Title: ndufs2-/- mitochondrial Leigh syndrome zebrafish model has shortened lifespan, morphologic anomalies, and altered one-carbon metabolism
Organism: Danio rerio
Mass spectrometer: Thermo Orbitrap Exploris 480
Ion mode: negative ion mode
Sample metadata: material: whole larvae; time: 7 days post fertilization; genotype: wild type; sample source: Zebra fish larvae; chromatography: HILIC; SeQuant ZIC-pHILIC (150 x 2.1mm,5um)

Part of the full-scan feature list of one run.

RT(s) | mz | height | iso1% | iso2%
35 | 134.895 | 2.8e6 | - | -
35 | 194.906 | 2.4e6 | - | -
36 | 128.011 | 1.2e7 | - | -
36 | 135.945 | 1.1e7 | 4 | 40
38 | 116.929 | 1.1e7 | - | -
38 | 96.970 | 2.6e6 | - | -
41 | 128.010 | 1.6e7 | - | -
42 | 172.958 | 4.1e6 | - | -
45 | 265.149 | 3.2e6 | - | -
46 | 128.010 | 1.8e7 | 4 | -
48 | 509.332 | 2.1e7 | 30 | 5
48 | 116.929 | 9.1e6 | - | -
48 | 666.061 | 4.6e6 | 36 | -
48 | 281.249 | 3.1e6 | - | -
48 | 525.326 | 2.5e6 | 26 | -
48 | 465.305 | 2.4e6 | 32 | -
49 | 283.265 | 4.1e7 | 13 | 3
49 | 365.247 | 1.8e7 | - | -
49 | 312.173 | 1.6e7 | - | -
51 | 671.269 | 1.6e7 | 38 | 28
51 | 865.504 | 7.9e6 | 48 | 14
51 | 298.157 | 6.1e6 | - | -
51 | 695.313 | 5.0e6 | 36 | -
51 | 653.303 | 4.0e6 | 27 | -
51 | 669.298 | 3.8e6 | 36 | -
52 | 325.185 | 1.5e8 | 20 | 4
52 | 339.200 | 7.8e7 | 21 | 5
52 | 393.278 | 6.9e7 | 21 | 33
52 | 303.234 | 3.8e7 | - | -
52 | 417.323 | 3.7e7 | 23 | -
52 | 747.519 | 1.8e7 | 35 | 8
52 | 349.275 | 1.4e7 | 25 | -
52 | 293.180 | 1.0e7 | 13 | -
52 | 678.298 | 8.1e6 | 38 | 5
52 | 773.535 | 6.3e6 | 36 | 6
52 | 605.407 | 4.9e6 | 36 | -
52 | 423.128 | 4.3e6 | 25 | -
52 | 801.578 | 3.5e6 | 44 | 20
52 | 353.201 | 3.1e6 | 16 | -
52 | 685.543 | 3.1e6 | 54 | -
